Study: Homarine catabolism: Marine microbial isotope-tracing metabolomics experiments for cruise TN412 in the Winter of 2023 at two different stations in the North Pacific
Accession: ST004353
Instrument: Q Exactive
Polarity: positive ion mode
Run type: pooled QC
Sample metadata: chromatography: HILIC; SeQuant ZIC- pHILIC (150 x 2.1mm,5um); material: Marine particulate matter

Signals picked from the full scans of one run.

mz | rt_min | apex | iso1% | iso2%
294.973 | 11.73 | 2.5e4 | - | -
396.916 | 11.73 | 2.3e4 | - | -
352.910 | 11.73 | 2.3e4 | - | -
155.107 | 11.73 | 2.3e4 | - | -
100.076 | 11.75 | 1.4e5 | - | -
95.061 | 11.75 | 9.0e4 | - | -
64.017 | 11.75 | 8.2e4 | - | -
134.081 | 11.75 | 3.9e4 | - | -
399.109 | 11.75 | 2.8e4 | - | -
188.092 | 11.75 | 2.7e4 | - | -
195.123 | 11.75 | 2.5e4 | - | -
405.200 | 11.75 | 2.4e4 | - | -
381.074 | 11.75 | 2.4e4 | - | -
307.100 | 11.75 | 2.4e4 | - | -
245.150 | 11.75 | 2.4e4 | - | -
148.004 | 11.77 | 1.9e5 | - | -
278.903 | 11.77 | 1.1e5 | - | -
275.928 | 11.77 | 2.9e4 | - | -
452.881 | 11.77 | 2.7e4 | - | -
222.113 | 11.77 | 2.3e4 | - | -
218.936 | 11.78 | 7.2e4 | - | -
198.124 | 11.78 | 4.3e4 | - | -
152.029 | 11.80 | 2.1e5 | - | -
290.269 | 11.80 | 2.7e4 | - | -
231.970 | 11.80 | 2.3e4 | - | -
209.979 | 11.80 | 2.2e4 | - | -
204.087 | 11.80 | 2.2e4 | - | -
250.111 | 11.81 | 4.2e4 | - | -
385.099 | 11.83 | 4.0e4 | - | -
300.885 | 11.83 | 3.5e4 | - | -
131.051 | 11.83 | 2.2e4 | - | -
147.076 | 11.84 | 7.3e4 | - | -
211.052 | 11.84 | 2.7e4 | - | -
132.043 | 11.84 | 2.6e4 | - | -
180.052 | 11.86 | 7.8e4 | - | -
139.015 | 11.87 | 4.4e4 | - | -
215.089 | 11.87 | 4.2e4 | - | -
77.039 | 11.87 | 3.6e4 | - | -
202.034 | 11.87 | 3.4e4 | - | -
235.034 | 11.87 | 3.1e4 | - | -
240.918 | 11.87 | 2.9e4 | - | -
340.348 | 11.87 | 2.9e4 | - | -
363.140 | 11.87 | 2.8e4 | - | -
159.065 | 11.87 | 2.3e4 | - | -
124.087 | 11.89 | 1.5e5 | - | -
140.047 | 11.89 | 6.8e4 | - | -
98.985 | 11.89 | 4.2e4 | - | -
214.004 | 11.89 | 3.6e4 | - | -
111.805 | 11.89 | 3.0e4 | - | -
213.052 | 11.89 | 2.9e4 | - | -
112.051 | 11.89 | 2.5e4 | - | -
81.045 | 11.90 | 5.9e4 | - | -
60.058 | 11.90 | 4.6e4 | - | -
142.123 | 11.90 | 2.7e4 | - | -
112.421 | 11.90 | 2.6e4 | - | -
100.076 | 11.92 | 1.2e5 | - | -
112.087 | 11.92 | 4.6e4 | - | -
184.011 | 11.92 | 3.2e4 | - | -
162.029 | 11.92 | 2.2e4 | - | -
259.148 | 11.94 | 5.5e4 | - | -
127.073 | 11.94 | 4.0e4 | - | -
192.069 | 11.94 | 3.1e4 | - | -
290.035 | 11.94 | 2.2e4 | - | -
339.345 | 11.95 | 1.4e5 | - | -
368.098 | 11.95 | 8.1e4 | - | -
204.087 | 11.95 | 2.6e4 | - | -
110.027 | 11.95 | 2.4e4 | - | -
108.081 | 11.95 | 2.2e4 | - | -
98.072 | 11.97 | 2.1e5 | - | -
277.199 | 11.97 | 1.1e5 | - | -
97.029 | 11.97 | 4.8e4 | - | -
283.122 | 11.97 | 4.4e4 | - | -
129.077 | 11.97 | 3.0e4 | - | -
167.107 | 11.97 | 2.6e4 | - | -
202.108 | 11.98 | 3.8e4 | - | -
124.087 | 12.00 | 1.6e5 | - | -
146.980 | 12.00 | 1.0e5 | - | -
145.050 | 12.00 | 6.8e4 | - | -
60.058 | 12.00 | 4.7e4 | - | -
257.267 | 12.00 | 3.3e4 | - | -
563.032 | 12.00 | 3.1e4 | - | -
128.082 | 12.00 | 2.6e4 | - | -
164.136 | 12.00 | 2.3e4 | - | -
204.123 | 12.01 | 1.1e5 | - | -
304.100 | 12.01 | 4.3e4 | - | -
144.066 | 12.01 | 3.7e4 | - | -
163.076 | 12.01 | 3.4e4 | - | -
290.269 | 12.01 | 3.0e4 | - | -
148.083 | 12.01 | 2.6e4 | - | -
146.093 | 12.03 | 1.3e5 | - | -
269.087 | 12.03 | 1.2e5 | - | -
100.113 | 12.03 | 1.2e5 | - | -
136.064 | 12.03 | 1.1e5 | - | -
603.112 | 12.03 | 6.9e4 | - | -
117.066 | 12.03 | 4.0e4 | - | -
331.049 | 12.03 | 2.8e4 | - | -
109.076 | 12.03 | 2.3e4 | - | -
559.149 | 12.04 | 1.2e5 | 27 | -
85.029 | 12.04 | 1.0e5 | - | -
502.157 | 12.04 | 1.0e5 | 22 | -
